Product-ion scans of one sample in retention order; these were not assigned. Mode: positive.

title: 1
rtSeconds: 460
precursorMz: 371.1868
mz: [123.0751, 137.0591, 144.9320, 162.9691, 187.1434, 225.0345, 227.1228, 233.1051, 274.2415, 295.1542, 305.1614, 319.1346, 342.2342, 369.2420]
i: [0.52, 0.62, 0.44, 0.52, 0.54, 0.49, 0.65, 0.57, 0.56, 0.52, 0.47, 0.64, 0.47, 1.00]

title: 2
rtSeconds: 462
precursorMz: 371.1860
mz: [107.0861, 144.9820, 148.1133, 150.1276, 175.0760, 177.1647, 189.1245, 220.9279, 245.1530, 271.2637, 284.0309, 325.1874, 330.2447, 334.1542, 340.6599, 369.2050, 369.2353, 369.2689]
i: [0.81, 0.58, 0.77, 0.70, 0.78, 0.71, 0.62, 0.61, 0.54, 0.61, 0.61, 0.54, 0.67, 0.97, 0.70, 0.64, 1.00, 0.78]

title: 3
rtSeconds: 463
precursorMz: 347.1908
mz: [118.0695, 119.0879, 147.1173, 163.0710, 196.0356, 249.1790, 261.9430, 263.1810, 264.9044, 267.2217, 283.1496, 289.2152, 294.1461, 307.2673, 308.1609, 313.2148, 345.1920, 345.2333]
i: [0.66, 0.69, 0.66, 0.75, 0.72, 0.72, 0.77, 0.89, 0.77, 0.77, 0.84, 0.80, 0.73, 0.81, 0.84, 0.88, 0.70, 1.00]

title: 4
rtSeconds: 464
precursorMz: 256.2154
mz: [112.0743, 167.0866, 189.1710, 195.9187, 208.1121]
i: [0.89, 0.98, 1.00, 0.79, 0.74]

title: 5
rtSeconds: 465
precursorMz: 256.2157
mz: [76.8752, 126.1244, 127.0737, 133.1031, 141.9600, 142.1260, 147.1126, 175.1130, 182.1064, 189.0808, 190.9892, 195.9160, 197.1182, 197.9152, 221.0167, 221.1351, 225.1088, 253.9160]
i: [1.00, 0.85, 0.78, 0.96, 0.82, 0.96, 0.67, 0.87, 0.65, 0.65, 0.98, 0.75, 0.73, 1.00, 0.65, 0.75, 0.75, 0.85]

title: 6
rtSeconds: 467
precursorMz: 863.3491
mz: [175.1476, 273.2230, 274.2168, 295.0209, 377.2350, 569.2443, 570.2531, 571.2699, 587.2612, 588.2601, 589.2787, 590.2833, 842.4672, 847.5300, 859.4930, 859.5081, 860.5421, 861.4903]
i: [0.08, 0.15, 0.06, 0.11, 0.07, 0.14, 0.11, 0.07, 0.28, 0.12, 0.09, 0.15, 0.09, 0.12, 0.09, 0.07, 0.12, 1.00]

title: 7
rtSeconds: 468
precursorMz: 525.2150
mz: [173.1310, 200.1529, 203.1423, 223.1290, 239.1100, 331.0479, 365.2122, 378.2149, 379.2228, 381.2183, 396.2299, 483.3058, 484.2504, 491.2673, 522.5918, 523.2991, 523.3399, 523.6057]
i: [0.15, 0.11, 0.11, 0.27, 0.11, 0.15, 0.13, 0.32, 1.00, 0.11, 0.32, 0.16, 0.12, 0.16, 0.20, 0.15, 0.20, 0.20]

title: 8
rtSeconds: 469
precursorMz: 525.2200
mz: [221.1213, 245.1512, 355.2251, 364.2014, 365.2075, 377.2204, 378.2138, 379.2248, 380.2273, 396.2261, 397.2306, 450.7119, 463.2897, 493.3241, 507.3166, 512.2559, 522.2963, 523.3395]
i: [0.14, 0.21, 0.16, 0.17, 0.29, 0.15, 0.23, 1.00, 0.30, 0.21, 0.17, 0.16, 0.16, 0.16, 0.16, 0.15, 0.18, 0.15]

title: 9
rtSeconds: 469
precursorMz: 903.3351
mz: [123.1218, 177.1339, 274.2292, 448.2746, 475.2291, 494.2411, 615.3562, 627.2629, 859.5363, 861.5007, 865.4647, 867.4894, 883.5034, 885.4869, 886.4928, 899.5060, 899.6011, 901.4860]
i: [0.12, 0.13, 0.13, 0.13, 0.15, 0.17, 0.12, 0.14, 0.14, 0.13, 0.14, 0.14, 0.18, 0.39, 0.21, 0.22, 0.16, 1.00]

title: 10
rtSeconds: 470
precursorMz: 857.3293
mz: [135.0762, 137.0956, 273.2909, 295.0274, 383.2343, 465.0345, 505.2054, 522.3024, 530.3045, 533.2595, 549.2670, 559.3173, 569.2435, 587.2670, 799.5095, 823.4857, 855.4456, 855.5132]
i: [0.30, 0.34, 0.31, 0.31, 0.31, 0.31, 0.30, 0.31, 0.31, 0.39, 0.30, 0.38, 0.49, 1.00, 0.44, 0.41, 0.36, 0.87]

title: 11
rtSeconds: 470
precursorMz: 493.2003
mz: [154.0545, 288.9189, 350.1765, 429.7759, 433.2727, 446.7160, 451.2830, 454.7338, 466.3268, 468.2299, 470.2321, 474.7389, 476.7580, 478.2539, 478.7446, 490.3050, 491.2264, 491.2806]
i: [0.44, 0.58, 0.56, 0.49, 0.60, 0.43, 0.43, 0.42, 0.63, 0.46, 0.70, 0.45, 0.46, 0.45, 0.45, 0.48, 0.46, 1.00]

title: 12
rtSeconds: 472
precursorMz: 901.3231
mz: [143.0887, 201.1640, 273.2172, 289.0530, 313.2676, 331.0819, 382.2018, 425.2715, 607.3010, 627.2577, 861.4935, 864.4904, 865.4894, 881.5267, 884.4675, 897.5172, 898.5018, 899.5448]
i: [0.37, 0.51, 0.77, 0.46, 0.40, 0.48, 0.43, 0.66, 0.41, 0.50, 0.46, 0.49, 0.38, 0.57, 0.37, 0.66, 1.00, 0.74]

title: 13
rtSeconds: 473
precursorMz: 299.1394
mz: [118.9774, 123.1126, 131.0864, 133.0828, 153.1318, 154.1307, 155.1402, 157.1243, 199.1743, 217.8661, 219.2074, 255.1712, 256.2412, 265.1398, 275.2607, 281.2416, 283.1703, 293.1749]
i: [0.57, 0.56, 0.59, 0.63, 0.69, 0.59, 0.72, 0.59, 0.60, 0.59, 0.56, 0.95, 0.82, 0.56, 0.66, 0.61, 1.00, 0.56]

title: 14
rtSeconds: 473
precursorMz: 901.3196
mz: [161.1349, 167.1487, 187.1462, 274.2198, 275.2354, 329.2517, 331.0811, 355.2188, 457.2746, 481.2849, 607.2982, 627.2536, 881.5210, 883.4770, 898.5289, 899.4924, 899.5039, 899.5512]
i: [0.32, 0.32, 0.34, 0.63, 0.47, 0.33, 0.33, 0.54, 0.33, 0.30, 0.38, 0.52, 0.60, 0.30, 0.55, 0.46, 0.31, 1.00]

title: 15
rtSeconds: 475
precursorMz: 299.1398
mz: [109.0992, 112.0915, 115.0752, 121.1075, 137.1373, 138.1340, 149.1326, 173.0918, 185.1510, 219.2104, 221.2244, 237.2215, 238.2216, 256.2492, 257.2457, 297.0892, 297.1577, 297.2384]
i: [0.34, 0.44, 0.33, 0.35, 0.36, 0.36, 0.68, 0.38, 0.50, 0.56, 0.36, 1.00, 0.42, 0.36, 0.49, 0.36, 0.44, 0.66]

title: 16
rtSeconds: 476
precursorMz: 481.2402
mz: [116.0761, 177.0856, 177.1094, 189.0864, 209.1167, 216.1074, 229.1243, 256.0928, 258.1316, 267.1344, 293.1850, 305.1057, 396.1317, 399.1791, 413.2873, 416.2414, 479.1771, 479.3106]
i: [0.09, 0.09, 0.16, 0.10, 0.09, 0.09, 0.10, 0.11, 0.09, 0.09, 0.09, 0.11, 0.10, 0.10, 0.09, 0.11, 0.10, 1.00]

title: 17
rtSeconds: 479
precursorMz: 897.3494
mz: [149.1326, 187.1454, 257.2219, 273.2173, 275.2278, 439.2821, 467.2392, 468.2421, 550.2859, 555.3299, 623.2722, 625.2880, 865.4666, 881.5292, 883.4796, 893.5154, 894.4797, 895.5156]
i: [0.32, 0.42, 1.00, 0.75, 0.33, 0.82, 0.31, 0.37, 0.32, 0.44, 0.53, 0.34, 0.51, 0.32, 0.37, 0.49, 0.49, 0.78]

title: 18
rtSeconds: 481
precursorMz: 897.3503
mz: [213.1572, 273.2201, 275.2372, 445.2910, 459.2757, 477.2897, 508.2849, 533.3285, 549.2837, 555.3297, 556.3362, 861.5053, 865.4636, 882.5364, 883.4833, 893.5196, 894.5004, 895.5201]
i: [0.32, 0.82, 0.48, 0.48, 0.49, 0.34, 0.31, 0.33, 0.34, 0.65, 0.32, 0.32, 0.49, 0.41, 0.36, 0.44, 0.36, 1.00]

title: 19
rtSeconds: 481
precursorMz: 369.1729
mz: [119.0837, 189.0973, 200.0709, 215.1797, 229.1452, 237.1843, 237.9080, 270.3112, 281.1012, 299.2531, 308.1612, 324.0118, 324.3343, 326.3261, 327.2361, 351.3117, 367.2194, 369.1775]
i: [0.98, 0.91, 0.65, 0.84, 0.68, 0.63, 1.00, 0.68, 0.65, 0.77, 0.67, 0.74, 0.63, 0.63, 0.93, 0.67, 0.56, 0.77]

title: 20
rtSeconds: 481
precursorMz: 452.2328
mz: [137.0624, 139.0396, 146.0695, 147.1150, 153.0178, 159.0128, 175.1485, 176.0715, 177.0788, 227.1735, 233.1170, 243.2192, 415.2795, 417.2850, 419.6662, 423.2077, 449.2814, 450.2628]
i: [0.50, 0.50, 0.51, 0.49, 0.97, 0.61, 0.46, 0.88, 1.00, 0.59, 0.57, 0.62, 0.49, 0.52, 0.51, 0.54, 0.91, 0.52]

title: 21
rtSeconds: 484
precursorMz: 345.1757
mz: [101.0259, 123.0837, 130.0290, 149.1322, 157.0965, 163.1441, 201.1239, 203.0086, 231.2038, 241.1506, 243.1974, 263.2393, 287.1279, 291.1643, 299.1959, 301.2155, 333.1293, 343.2227]
i: [0.42, 0.38, 0.30, 0.30, 0.35, 0.33, 0.36, 0.30, 0.31, 0.35, 0.35, 0.33, 0.34, 0.54, 0.37, 0.35, 0.33, 1.00]

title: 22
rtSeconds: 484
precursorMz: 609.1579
mz: [235.1537, 449.2171, 460.2274, 477.2634, 485.2354, 495.2717, 503.2414, 516.2468, 518.2153, 526.2514, 531.2316, 541.2496, 550.2557, 559.2283, 560.2328, 578.2336, 591.2552, 606.9141]
i: [0.49, 0.47, 0.60, 0.63, 0.60, 0.48, 0.73, 0.50, 0.55, 0.54, 0.91, 0.91, 1.00, 0.54, 0.82, 0.74, 0.48, 0.62]

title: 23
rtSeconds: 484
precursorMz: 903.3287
mz: [134.1083, 135.0801, 191.1411, 461.2298, 610.2914, 627.2457, 855.4919, 861.4704, 862.5054, 865.4575, 866.4704, 873.4980, 883.4830, 884.4713, 899.4630, 899.4828, 899.5071, 901.4816]
i: [0.08, 0.09, 0.09, 0.10, 0.11, 0.10, 0.09, 0.12, 0.09, 0.47, 0.17, 0.09, 0.46, 0.22, 0.09, 0.09, 0.12, 1.00]

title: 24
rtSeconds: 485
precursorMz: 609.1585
mz: [485.2308, 486.2080, 489.2248, 503.2406, 504.2116, 504.2494, 516.2502, 521.2487, 522.2231, 531.2344, 532.2462, 549.2475, 550.2543, 551.2582, 559.2344, 560.2321, 591.2634, 592.2628]
i: [0.47, 0.36, 0.48, 0.35, 0.38, 0.35, 0.32, 0.46, 0.41, 0.54, 0.33, 0.44, 0.87, 0.36, 1.00, 0.34, 0.51, 0.39]

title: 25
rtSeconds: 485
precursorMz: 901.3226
mz: [257.2191, 273.2177, 315.2188, 359.2187, 445.2902, 457.2447, 559.2712, 855.4796, 865.4680, 866.4654, 882.5001, 883.4741, 884.4897, 885.4730, 897.5365, 898.5246, 899.4756, 899.5455]
i: [0.30, 0.60, 0.26, 0.24, 0.36, 0.23, 0.27, 0.24, 0.68, 0.55, 0.26, 1.00, 0.49, 0.25, 0.41, 0.71, 0.30, 0.39]

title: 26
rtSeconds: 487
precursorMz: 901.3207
mz: [187.1434, 285.1895, 359.2146, 447.2594, 523.3222, 550.2775, 610.2506, 855.4907, 856.4760, 865.4630, 866.4678, 867.4659, 883.4726, 884.4749, 885.4814, 897.4850, 898.5045, 899.5313]
i: [0.26, 0.26, 0.30, 0.27, 0.27, 0.26, 0.37, 0.54, 0.29, 1.00, 0.67, 0.30, 0.98, 0.69, 0.26, 0.28, 0.31, 0.39]

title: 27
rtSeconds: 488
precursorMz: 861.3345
mz: [273.2219, 295.0205, 331.1786, 501.2576, 569.2566, 587.2651, 588.2600, 697.6449, 727.3030, 827.5129, 841.5093, 843.4869, 844.4832, 847.5179, 857.4750, 858.5117, 859.4794, 859.5297]
i: [0.67, 0.50, 0.27, 0.35, 0.71, 0.73, 0.45, 0.43, 0.29, 0.32, 0.29, 0.31, 0.30, 0.34, 0.37, 0.47, 0.28, 1.00]

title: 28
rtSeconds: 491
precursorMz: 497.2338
mz: [147.1153, 177.0524, 179.0728, 226.9518, 273.2208, 275.2375, 285.2164, 329.1686, 347.1989, 433.2768, 435.1331, 451.2805, 452.2849, 453.2874, 460.2909, 494.2866, 494.5641, 495.2986]
i: [0.08, 0.25, 0.07, 0.20, 0.16, 0.08, 0.08, 0.07, 0.07, 0.11, 0.07, 1.00, 0.68, 0.09, 0.07, 0.10, 0.13, 0.20]

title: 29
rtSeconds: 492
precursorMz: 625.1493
mz: [165.0920, 407.2222, 451.2105, 452.2159, 466.2292, 474.2048, 477.2437, 492.2072, 494.2667, 503.2471, 521.2607, 537.2402, 538.2545, 551.2111, 565.2416, 583.3259, 623.2554, 623.3858]
i: [0.25, 0.27, 0.40, 0.24, 0.65, 0.31, 0.26, 0.29, 0.68, 0.38, 0.40, 0.27, 1.00, 0.30, 0.41, 0.25, 0.37, 0.37]

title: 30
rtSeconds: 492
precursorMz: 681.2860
mz: [254.1480, 275.1618, 324.1879, 338.2778, 356.2074, 385.0156, 386.1799, 395.2653, 398.0353, 414.1659, 454.3086, 527.3051, 575.2515, 603.3722, 621.3965, 651.4083, 673.3202, 679.4343]
i: [0.43, 0.45, 0.45, 0.39, 0.41, 0.42, 0.43, 0.52, 0.39, 0.40, 0.40, 0.64, 0.43, 1.00, 0.82, 0.43, 0.40, 0.52]

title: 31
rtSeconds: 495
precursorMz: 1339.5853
mz: [175.0710, 219.1308, 299.2012, 379.9137, 430.2243, 443.2770, 450.2036, 527.3272, 528.3107, 601.2714, 681.4095, 682.4124, 683.4124, 887.5079, 892.4663, 992.5383, 1073.1415, 1116.2611]
i: [0.07, 0.08, 0.07, 0.07, 0.07, 0.07, 0.08, 0.07, 0.07, 0.07, 1.00, 0.82, 0.15, 0.08, 0.07, 0.07, 0.09, 0.07]

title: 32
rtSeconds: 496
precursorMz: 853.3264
mz: [167.0383, 245.1912, 257.1898, 273.2217, 290.1068, 302.1072, 313.2158, 314.2979, 331.2626, 355.1982, 387.2484, 455.3401, 510.3293, 578.3342, 811.2988, 835.4944, 850.5137, 851.4827]
i: [0.41, 0.43, 0.50, 0.58, 0.48, 0.40, 0.40, 0.44, 0.53, 0.40, 0.52, 0.47, 0.40, 0.85, 0.40, 0.45, 1.00, 0.99]

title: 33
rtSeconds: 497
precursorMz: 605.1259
mz: [355.2243, 456.1794, 474.1963, 485.1892, 498.2062, 499.2084, 500.2176, 501.2255, 502.2299, 523.2157, 527.2003, 528.2129, 529.2139, 531.1965, 533.2032, 543.2155, 545.3476, 603.2221]
i: [0.07, 0.08, 0.07, 0.10, 0.23, 0.10, 0.17, 0.24, 0.18, 0.09, 0.20, 0.10, 0.31, 0.09, 0.07, 0.08, 0.12, 1.00]

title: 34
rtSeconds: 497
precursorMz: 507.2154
mz: [141.0704, 159.1160, 166.0932, 192.0781, 257.1450, 278.0789, 330.2239, 332.9958, 381.2039, 436.2175, 455.2422, 459.2588, 461.2181, 472.2701, 478.7655, 485.2194, 504.2852, 504.3317]
i: [0.81, 0.81, 0.87, 0.76, 0.81, 0.98, 0.87, 0.76, 0.77, 1.00, 0.79, 0.74, 0.74, 0.79, 1.00, 0.85, 0.76, 0.74]

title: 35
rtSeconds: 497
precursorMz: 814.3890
mz: [137.1302, 213.0414, 268.0922, 271.1695, 273.2147, 339.2338, 355.1804, 421.2404, 427.2502, 427.2913, 491.2894, 513.2325, 522.5878, 540.3094, 541.3125, 607.4354, 810.4703, 811.4680]
i: [0.27, 0.27, 0.32, 0.29, 0.51, 0.27, 0.37, 0.39, 0.54, 0.31, 0.29, 0.27, 0.31, 1.00, 0.71, 0.29, 0.45, 0.68]

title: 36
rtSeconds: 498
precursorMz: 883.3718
mz: [147.0725, 166.9897, 234.9952, 257.1533, 259.1689, 273.1418, 275.1523, 332.9709, 423.1365, 425.1460, 441.1459, 544.1238, 589.1129, 607.1226, 865.2933, 866.2808, 880.2576, 881.2784]
i: [0.17, 0.19, 0.18, 0.26, 0.18, 0.32, 0.16, 0.29, 0.26, 0.41, 0.36, 0.17, 0.22, 0.31, 0.27, 0.23, 0.27, 1.00]

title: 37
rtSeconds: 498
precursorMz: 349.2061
mz: [119.0473, 129.0652, 137.0180, 140.0645, 171.0739, 196.0659, 208.0469, 214.9706, 222.8710, 243.0784, 279.0402, 309.1291, 314.0985, 317.6556, 332.3274, 347.0450, 347.1050, 347.1711]
i: [0.45, 0.39, 0.55, 0.39, 0.46, 0.45, 0.47, 0.46, 0.41, 0.59, 0.46, 0.38, 0.42, 0.55, 0.49, 0.57, 0.82, 1.00]

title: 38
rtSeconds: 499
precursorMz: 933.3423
mz: [135.0387, 147.0411, 273.1491, 280.9225, 312.9607, 427.1821, 440.1690, 545.1266, 561.1286, 659.1198, 773.3010, 867.2129, 890.2715, 893.3224, 904.2330, 905.2612, 929.2631, 931.2753]
i: [0.53, 0.54, 0.76, 0.55, 0.57, 0.56, 0.74, 0.82, 0.71, 0.66, 0.76, 0.60, 0.78, 0.56, 0.55, 1.00, 0.60, 0.95]

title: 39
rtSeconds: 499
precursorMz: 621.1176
mz: [170.0606, 197.0422, 443.0938, 472.1014, 474.1088, 475.1080, 486.0750, 487.0806, 497.0671, 498.0656, 500.0766, 501.0845, 532.0607, 533.0654, 534.0776, 535.0732, 561.0603, 619.0471]
i: [0.20, 0.22, 0.35, 0.50, 0.71, 0.53, 0.23, 0.22, 0.23, 0.23, 0.41, 0.24, 0.48, 0.23, 0.93, 0.22, 0.21, 1.00]

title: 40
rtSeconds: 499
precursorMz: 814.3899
mz: [167.0309, 175.0731, 226.8987, 255.1513, 267.0158, 271.1736, 273.1442, 307.1210, 337.0152, 355.1059, 369.1456, 389.1094, 540.1628, 541.1631, 542.1764, 678.7267, 811.2962, 812.2615]
i: [0.28, 0.27, 0.28, 0.29, 0.32, 0.27, 0.48, 0.32, 0.28, 0.34, 0.32, 0.27, 1.00, 0.37, 0.51, 0.32, 0.53, 0.41]

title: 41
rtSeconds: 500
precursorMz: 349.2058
mz: [135.0393, 149.0587, 160.0420, 187.0445, 199.0325, 201.0102, 219.0442, 231.0453, 266.0865, 268.1119, 289.9760, 301.0481, 307.9173, 325.9624, 328.9790, 346.9885, 347.0232, 347.0663]
i: [0.75, 0.76, 0.60, 0.61, 0.57, 0.55, 0.67, 0.63, 0.81, 0.72, 0.55, 0.69, 0.78, 0.64, 0.84, 0.66, 0.72, 1.00]

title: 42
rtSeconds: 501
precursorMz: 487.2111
mz: [149.0610, 163.0023, 254.9997, 255.0855, 275.0797, 332.9559, 378.9516, 415.0430, 421.9762, 448.0049, 449.0154, 451.4538, 464.9988, 474.4924, 475.0211, 483.0784, 484.9468, 485.0159]
i: [0.74, 0.64, 1.00, 0.73, 0.83, 0.84, 0.73, 0.70, 0.67, 0.82, 0.79, 0.70, 0.78, 0.68, 0.73, 0.99, 0.85, 0.96]

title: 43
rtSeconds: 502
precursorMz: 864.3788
mz: [213.0415, 273.0697, 273.9170, 317.9247, 355.0457, 547.9952, 548.9976, 550.0079, 571.9814, 572.9871, 586.9476, 589.9871, 590.9866, 591.9804, 844.9852, 860.0129, 861.0306, 862.0392]
i: [0.21, 0.35, 0.12, 0.17, 0.14, 0.18, 0.17, 0.12, 0.26, 0.23, 0.15, 1.00, 0.47, 0.18, 0.13, 0.14, 0.28, 0.30]

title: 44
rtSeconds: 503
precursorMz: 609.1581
mz: [173.0283, 434.1195, 476.0879, 477.0899, 485.0992, 489.0838, 493.0854, 531.0909, 549.0933, 550.1044, 551.1166, 559.0763, 560.0779, 591.0994, 592.0975, 606.2267, 606.7265, 607.2283]
i: [0.32, 0.24, 0.35, 0.29, 0.38, 0.32, 0.29, 0.58, 0.45, 0.67, 0.36, 0.23, 0.22, 0.43, 0.28, 1.00, 0.60, 0.70]

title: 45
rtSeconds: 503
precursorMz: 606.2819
mz: [188.0129, 458.0670, 486.0750, 508.1053, 531.0936, 532.0881, 549.0896, 550.1064, 559.0806, 567.1607, 577.0928, 591.1005, 592.0992, 603.0534, 603.1299, 603.7431, 604.0564, 604.1443]
i: [0.28, 0.26, 0.25, 0.30, 0.69, 0.69, 0.26, 0.69, 1.00, 0.39, 0.40, 0.53, 0.47, 0.41, 0.30, 0.33, 0.45, 0.56]

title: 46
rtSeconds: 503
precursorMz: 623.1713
mz: [147.0747, 476.0848, 477.0949, 486.1025, 503.0981, 515.1017, 521.1041, 531.0933, 533.1093, 549.1024, 550.1072, 551.1069, 552.1166, 559.0740, 560.0764, 605.0995, 606.1072, 621.0609]
i: [0.22, 0.29, 0.43, 0.32, 0.39, 0.50, 0.33, 1.00, 0.49, 0.30, 0.76, 0.89, 0.27, 0.36, 0.34, 0.32, 0.31, 0.29]

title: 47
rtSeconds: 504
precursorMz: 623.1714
mz: [460.0961, 476.0870, 477.0931, 485.0912, 503.0989, 504.0963, 505.0797, 515.0971, 521.0936, 531.0834, 535.0853, 549.0889, 550.0959, 551.1018, 552.1116, 559.0682, 605.1068, 606.1076]
i: [0.20, 0.23, 0.36, 0.34, 0.42, 0.25, 0.23, 0.28, 0.28, 0.58, 0.22, 0.35, 0.39, 1.00, 0.46, 0.37, 0.50, 0.23]

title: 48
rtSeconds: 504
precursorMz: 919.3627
mz: [203.1272, 273.1431, 342.9511, 395.1452, 433.0081, 435.1285, 441.1812, 447.1140, 451.1110, 457.1223, 465.1317, 483.1494, 497.1523, 553.0961, 645.1208, 853.2386, 916.2909, 917.2474]
i: [0.54, 0.63, 0.54, 0.55, 0.63, 0.71, 0.54, 1.00, 0.59, 0.61, 0.73, 0.64, 0.71, 0.59, 0.54, 0.67, 0.62, 0.83]

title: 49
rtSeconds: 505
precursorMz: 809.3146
mz: [179.0930, 189.0822, 273.1402, 301.1301, 311.1714, 325.1283, 343.0800, 348.0469, 377.1008, 389.1451, 492.1689, 517.1263, 533.1232, 577.2026, 677.9380, 765.2551, 805.2786, 807.2560]
i: [0.42, 0.41, 0.47, 0.41, 0.71, 0.44, 0.43, 0.39, 0.41, 0.39, 0.40, 0.64, 0.67, 0.57, 0.48, 0.43, 0.50, 1.00]

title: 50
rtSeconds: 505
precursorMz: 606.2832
mz: [459.0795, 504.0713, 515.0980, 521.0759, 521.1043, 531.0858, 532.0865, 533.1039, 541.0696, 549.0936, 550.1006, 559.0764, 560.0757, 569.1733, 577.0849, 578.0797, 591.0898, 592.0923]
i: [0.11, 0.10, 0.35, 0.10, 0.10, 0.76, 0.21, 0.11, 0.15, 0.28, 0.57, 0.88, 0.23, 0.11, 0.17, 0.11, 1.00, 0.29]

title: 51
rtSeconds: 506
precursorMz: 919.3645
mz: [273.1372, 392.0432, 447.1169, 458.1313, 459.1352, 475.0704, 547.1495, 554.0984, 575.1030, 578.2084, 646.1112, 854.2317, 873.2124, 875.2748, 898.2978, 915.2645, 915.3076, 917.2670]
i: [1.00, 0.39, 0.58, 0.70, 0.47, 0.53, 0.50, 0.42, 0.40, 0.41, 0.63, 0.41, 0.38, 0.59, 0.49, 0.40, 0.41, 0.87]

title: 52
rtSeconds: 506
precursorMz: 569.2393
mz: [166.0333, 183.0148, 194.0027, 227.0257, 227.1276, 266.1105, 309.0425, 344.1572, 365.1526, 433.8409, 455.3722, 467.1402, 468.1579, 481.1620, 495.1295, 549.6604, 551.0886, 567.1529]
i: [0.49, 0.45, 0.46, 0.42, 0.42, 0.47, 0.43, 0.51, 0.42, 0.45, 0.46, 0.92, 1.00, 0.74, 0.78, 0.47, 0.46, 0.92]

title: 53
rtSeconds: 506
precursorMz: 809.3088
mz: [135.0422, 147.0793, 177.1177, 231.1419, 240.1078, 261.0653, 273.1353, 291.1471, 300.1263, 369.1424, 399.1141, 463.2045, 486.1499, 496.1452, 517.1326, 608.2491, 806.2230, 807.2458]
i: [0.21, 0.27, 0.27, 0.22, 0.29, 0.23, 0.24, 0.23, 0.25, 0.22, 0.21, 0.26, 0.22, 0.21, 0.33, 0.21, 0.29, 1.00]

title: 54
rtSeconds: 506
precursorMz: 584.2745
mz: [236.0587, 307.0627, 333.1520, 346.0124, 357.0684, 367.1689, 468.0642, 491.1360, 507.2319, 542.9967, 571.6111, 573.2485, 581.1968, 581.7262, 581.7651, 582.1392, 582.2435, 582.7620]
i: [0.44, 0.44, 0.44, 0.58, 0.69, 0.44, 0.47, 0.59, 0.65, 0.48, 0.46, 0.54, 0.47, 1.00, 0.93, 0.45, 0.94, 0.50]

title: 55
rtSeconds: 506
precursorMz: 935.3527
mz: [273.1385, 311.1692, 449.1432, 451.1141, 460.1268, 465.0905, 497.1056, 569.1719, 570.1797, 587.0970, 661.1049, 891.2957, 916.3024, 921.2546, 931.2760, 932.2357, 932.2935, 933.2410]
i: [0.58, 0.48, 0.50, 0.67, 0.43, 0.72, 0.91, 0.43, 0.44, 0.75, 0.52, 0.50, 0.44, 0.54, 0.82, 0.68, 0.67, 1.00]

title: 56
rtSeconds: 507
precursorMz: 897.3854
mz: [251.0911, 252.0965, 256.2188, 257.2246, 273.2176, 275.2373, 299.0523, 331.0803, 441.2601, 453.2267, 573.2805, 574.2828, 587.3007, 605.3049, 850.5500, 879.5351, 880.5414, 895.5302]
i: [0.78, 0.40, 0.42, 0.45, 0.93, 0.77, 0.42, 0.98, 0.82, 0.45, 0.74, 0.38, 0.39, 1.00, 0.37, 0.95, 0.62, 0.66]

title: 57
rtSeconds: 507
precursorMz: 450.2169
mz: [135.1156, 137.1301, 150.1425, 158.1035, 169.1017, 176.0687, 178.0879, 190.1057, 227.1947, 228.1044, 298.1737, 333.2025, 340.1649, 346.1768, 356.2334, 431.2689, 441.2841, 447.2848]
i: [0.10, 0.09, 0.10, 0.09, 0.10, 1.00, 0.10, 0.12, 0.11, 0.09, 0.12, 0.10, 0.11, 0.10, 0.09, 0.12, 0.10, 0.09]

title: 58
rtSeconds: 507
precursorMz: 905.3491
mz: [263.0507, 273.2192, 313.1907, 315.0509, 329.0233, 361.0577, 373.2747, 427.2896, 475.2043, 589.2755, 631.2717, 635.2841, 863.5234, 865.5546, 891.5191, 901.4775, 903.5127, 903.5289]
i: [0.40, 0.94, 0.39, 0.72, 0.79, 0.54, 0.43, 0.39, 0.45, 0.92, 0.50, 0.57, 0.62, 0.47, 0.50, 1.00, 0.86, 0.66]

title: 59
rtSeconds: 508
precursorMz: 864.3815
mz: [109.0969, 189.1642, 273.2203, 274.0772, 300.0907, 301.0872, 318.0955, 333.0658, 547.2838, 548.2961, 549.3038, 572.2988, 575.3029, 590.3085, 591.3083, 592.3220, 593.3311, 861.5127]
i: [0.11, 0.10, 0.24, 0.13, 0.11, 0.12, 0.12, 0.10, 0.10, 0.22, 0.12, 0.25, 0.10, 1.00, 0.30, 0.36, 0.24, 0.16]

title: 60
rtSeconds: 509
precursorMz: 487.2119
mz: [145.1211, 188.1518, 191.0697, 209.0261, 273.2141, 287.2394, 309.2135, 428.2494, 431.2358, 439.7814, 442.2049, 449.2969, 450.2956, 451.3071, 459.2580, 484.7084, 485.2814, 485.3571]
i: [0.20, 0.23, 0.21, 0.22, 0.25, 0.23, 0.21, 0.23, 0.25, 0.28, 0.22, 0.54, 0.24, 0.38, 0.20, 0.29, 1.00, 0.27]

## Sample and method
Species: Cyanobacteria
MS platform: maXis
Preparation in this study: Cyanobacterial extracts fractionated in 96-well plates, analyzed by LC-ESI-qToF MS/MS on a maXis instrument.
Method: LC-ESI-qToF MS/MS, maXis
Study: Cyanobacteria
